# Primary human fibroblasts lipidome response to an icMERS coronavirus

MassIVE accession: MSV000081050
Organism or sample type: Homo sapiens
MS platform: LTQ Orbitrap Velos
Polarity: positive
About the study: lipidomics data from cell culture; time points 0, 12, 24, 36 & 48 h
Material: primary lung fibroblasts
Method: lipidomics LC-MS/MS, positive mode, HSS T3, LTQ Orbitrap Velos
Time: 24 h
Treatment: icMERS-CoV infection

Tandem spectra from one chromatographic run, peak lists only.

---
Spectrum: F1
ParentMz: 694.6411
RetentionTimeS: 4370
mz: [282.3086, 311.2947, 327.3065, 369.4077, 370.3785, 371.3994, 596.6988, 646.7274, 648.5850, 675.9565, 676.7670, 677.7193]
rel: [296, 282, 599, 4912, 10000, 6855, 213, 267, 216, 369, 1642, 4043]

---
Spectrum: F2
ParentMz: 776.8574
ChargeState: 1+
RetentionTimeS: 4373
mz: [169.1806, 183.1997, 184.0312, 197.1209, 225.2080, 385.3265, 392.3702, 652.8447, 757.7190, 759.0386, 759.9039]
rel: [223, 262, 503, 254, 203, 406, 829, 311, 377, 2610, 10000]

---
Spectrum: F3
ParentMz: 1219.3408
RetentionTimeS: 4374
mz: [608.8284, 609.8052, 610.7726, 611.7484]
rel: [3965, 10000, 9019, 2981]

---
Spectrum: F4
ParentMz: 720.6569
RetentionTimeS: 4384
mz: [184.0662, 300.3170, 351.3193, 353.4216, 356.3566, 369.3631, 370.4089, 371.3976, 579.6984, 590.8903, 608.7200, 660.7656, 702.6927, 703.8301]
rel: [8511, 675, 586, 1031, 1212, 6382, 9697, 4233, 1038, 629, 2166, 1154, 5181, 10000]

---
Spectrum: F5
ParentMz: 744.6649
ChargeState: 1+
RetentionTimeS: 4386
mz: [109.1013, 121.1018, 184.0737, 308.3266, 375.1462, 376.1444, 385.0093, 432.4512, 433.4666, 475.5118, 476.5229, 554.3739, 603.5370, 684.7399]
rel: [577, 461, 10000, 413, 792, 546, 374, 378, 404, 670, 781, 383, 2004, 386]

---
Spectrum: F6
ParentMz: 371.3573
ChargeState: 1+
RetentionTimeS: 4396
mz: [147.0886, 148.0706, 161.0954, 162.0847, 204.1826, 215.1689, 216.1622, 230.1844, 243.2154, 244.2268, 258.2487, 259.2437, 260.2667, 288.3169]
rel: [3230, 2705, 2849, 3035, 3259, 2878, 4622, 3540, 4243, 10000, 5488, 3496, 7412, 5508]

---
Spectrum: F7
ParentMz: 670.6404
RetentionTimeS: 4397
mz: [286.1848, 296.3528, 369.4369, 397.3642, 523.7119, 537.6373, 553.8520, 571.5620, 610.7208, 612.7457, 614.6655, 635.0167, 652.7111, 653.6867]
rel: [888, 740, 4689, 1121, 953, 1093, 5284, 960, 1018, 1232, 1207, 1843, 10000, 4643]

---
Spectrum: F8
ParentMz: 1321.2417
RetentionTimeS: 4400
mz: [680.7451, 694.8567, 708.8375, 709.8035, 710.7414, 736.8096, 737.7502, 738.9609, 1052.1309, 1069.8259, 1261.4235, 1285.2871, 1302.5887, 1303.3364]
rel: [3274, 4922, 7021, 2588, 4856, 8364, 10000, 6553, 2170, 1766, 1818, 1893, 1930, 6182]

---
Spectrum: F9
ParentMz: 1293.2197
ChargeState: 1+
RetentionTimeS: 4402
mz: [621.5249, 665.8170, 816.6754, 848.0330, 993.1655, 1040.0769, 1130.5454, 1189.2754, 1231.5204, 1233.2362, 1247.4396, 1265.3014, 1275.2869, 1276.0677]
rel: [2607, 3558, 2274, 2681, 2971, 2400, 2704, 2854, 5195, 2545, 2022, 2220, 10000, 2133]

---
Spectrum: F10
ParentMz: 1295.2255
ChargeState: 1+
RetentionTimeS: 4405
mz: [667.8467, 708.7093, 734.7613, 736.9423, 1041.8641, 1042.9185, 1044.0499, 1061.9536, 1107.9841, 1109.8237, 1235.4805, 1259.3059, 1277.4496, 1278.5774]
rel: [6662, 5525, 4923, 5639, 5625, 7337, 8913, 5127, 3542, 5245, 3612, 3331, 10000, 7387]

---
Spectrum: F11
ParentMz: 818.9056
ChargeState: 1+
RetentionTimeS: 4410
mz: [184.0146, 506.6539, 534.6998, 562.7441, 563.7067, 590.7913, 801.0462, 802.0318]
rel: [589, 1384, 1425, 4827, 712, 1687, 10000, 4145]

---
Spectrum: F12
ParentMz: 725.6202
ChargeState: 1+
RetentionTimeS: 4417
mz: [118.1226, 357.2766, 369.3518, 608.6703, 725.6204]
rel: [420, 2307, 220, 10000, 2822]

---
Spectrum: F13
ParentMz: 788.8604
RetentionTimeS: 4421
mz: [183.9888, 184.9708, 753.0928, 753.9440, 760.0976, 770.8621, 772.0103]
rel: [10000, 791, 224, 327, 253, 1661, 2808]

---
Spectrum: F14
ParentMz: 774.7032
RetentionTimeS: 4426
mz: [183.9718, 369.3491, 370.3855, 371.3857, 385.3832, 390.3384, 714.9671, 716.8265, 731.6205, 746.2241, 756.2137, 757.0414, 757.8429]
rel: [3420, 5244, 10000, 4658, 448, 311, 275, 219, 256, 376, 764, 1649, 4087]

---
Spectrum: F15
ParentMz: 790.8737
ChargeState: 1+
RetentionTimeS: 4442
mz: [124.9997, 184.0735, 185.0769, 186.0779, 772.8656, 790.8766]
rel: [341, 10000, 1151, 334, 203, 3137]

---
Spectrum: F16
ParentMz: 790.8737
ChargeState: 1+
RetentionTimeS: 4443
mz: [184.0070, 185.0092, 409.4356, 491.5009, 519.6778, 534.7516, 535.6871, 592.8533, 605.6901, 649.7020, 747.7709, 755.8537, 772.8908, 773.9364]
rel: [5048, 777, 703, 442, 617, 1349, 344, 2185, 1916, 1286, 779, 583, 4222, 10000]

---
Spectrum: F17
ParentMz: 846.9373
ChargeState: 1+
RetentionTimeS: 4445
mz: [296.3319, 352.3949, 534.5988, 535.6016, 538.5931, 562.6299, 576.6459, 590.6610, 591.6647, 592.6675, 594.6560, 828.9280, 829.9314, 846.9377]
rel: [994, 492, 2727, 1003, 281, 390, 433, 4951, 1963, 257, 480, 1976, 1138, 10000]

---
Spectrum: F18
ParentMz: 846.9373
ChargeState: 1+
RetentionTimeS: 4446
mz: [534.8098, 535.8062, 590.8747, 591.8543, 829.1426, 830.1149]
rel: [3009, 396, 5756, 683, 10000, 2775]

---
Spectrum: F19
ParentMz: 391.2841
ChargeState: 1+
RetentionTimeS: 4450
mz: [71.0565, 113.0726, 148.9397, 166.9481, 261.2222, 279.1335]
rel: [1054, 2529, 10000, 2296, 1157, 8809]

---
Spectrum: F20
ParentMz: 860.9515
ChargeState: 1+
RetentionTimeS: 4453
mz: [183.2139, 197.1979, 211.2634, 225.2592, 589.7103, 719.8333, 842.0667, 843.2010, 844.0434]
rel: [213, 335, 275, 208, 284, 235, 599, 3452, 10000]

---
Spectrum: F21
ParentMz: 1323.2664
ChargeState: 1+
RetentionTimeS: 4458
mz: [685.6696, 737.8609, 740.7628, 1008.2225, 1072.2738, 1134.1932, 1261.7249, 1264.1948, 1288.3142, 1289.1650, 1294.0181, 1305.3301, 1306.4198, 1307.6180]
rel: [3367, 6053, 5101, 5372, 5619, 3916, 4974, 9727, 6909, 5805, 5160, 8148, 10000, 7472]

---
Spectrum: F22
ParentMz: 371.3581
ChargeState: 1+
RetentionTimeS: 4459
mz: [135.0440, 162.0894, 190.1499, 204.2153, 205.1835, 234.2447, 244.2355, 245.2155, 258.2530, 259.2240, 260.2443, 275.2920, 288.2982, 289.3061]
rel: [3999, 5288, 4180, 3628, 3628, 6533, 10000, 5767, 4797, 5410, 4675, 4270, 5723, 4968]

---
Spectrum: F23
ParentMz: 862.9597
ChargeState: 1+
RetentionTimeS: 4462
mz: [174.1773, 184.0735, 188.1458, 235.0686, 238.8550, 285.0167, 455.8990, 495.2397, 762.8516, 832.4076, 843.9496, 862.9711]
rel: [610, 4795, 527, 515, 475, 535, 540, 1265, 591, 710, 1088, 10000]

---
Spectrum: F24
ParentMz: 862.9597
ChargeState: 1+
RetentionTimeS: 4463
mz: [356.4419, 495.3424, 563.6831, 577.5392, 589.6505, 591.5541, 619.8161, 680.9411, 803.5694, 804.8632, 817.2158, 844.3336, 845.4323, 846.0734]
rel: [464, 2493, 1417, 961, 620, 2128, 435, 571, 1210, 1402, 706, 2177, 8904, 10000]

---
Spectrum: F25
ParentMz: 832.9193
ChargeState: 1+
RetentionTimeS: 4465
mz: [109.0105, 121.9511, 170.2122, 184.0736, 185.0774, 186.0768, 316.9222, 453.7057, 463.3521, 560.3668, 592.3079, 611.9348, 614.6317, 649.5234]
rel: [328, 337, 366, 10000, 802, 342, 424, 328, 831, 353, 333, 339, 355, 463]

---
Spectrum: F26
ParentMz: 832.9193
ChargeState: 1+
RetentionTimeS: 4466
mz: [184.0580, 355.1884, 463.5667, 464.4910, 520.5886, 550.7333, 561.8668, 575.6873, 649.5958, 691.8812, 773.6235, 774.7936, 815.0184, 815.9813]
rel: [1933, 1598, 3619, 5077, 897, 1027, 1638, 1186, 1661, 1996, 2420, 1810, 10000, 9299]

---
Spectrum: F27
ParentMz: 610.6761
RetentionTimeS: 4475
mz: [282.2945, 283.3056, 296.3382, 354.8812, 591.7764, 592.7722]
rel: [418, 488, 1063, 1164, 10000, 3551]

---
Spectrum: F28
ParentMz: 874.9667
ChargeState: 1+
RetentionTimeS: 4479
mz: [562.7495, 563.7617, 590.7778, 591.8109, 618.8152, 619.8624, 646.8777, 857.1115, 858.0941]
rel: [3482, 1026, 2627, 1033, 2682, 1078, 684, 10000, 8343]

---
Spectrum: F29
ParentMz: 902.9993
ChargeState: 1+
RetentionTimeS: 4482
mz: [184.0619, 197.2032, 603.6517, 605.6468, 619.6401, 631.9821, 844.8577, 867.7455, 884.0970, 885.1098, 886.0145]
rel: [229, 340, 1337, 283, 200, 211, 459, 288, 741, 2622, 10000]

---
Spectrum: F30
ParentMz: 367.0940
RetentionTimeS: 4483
mz: [276.9123, 313.8326, 334.9369, 337.0327, 349.3542]
rel: [8611, 8112, 8071, 8395, 10000]
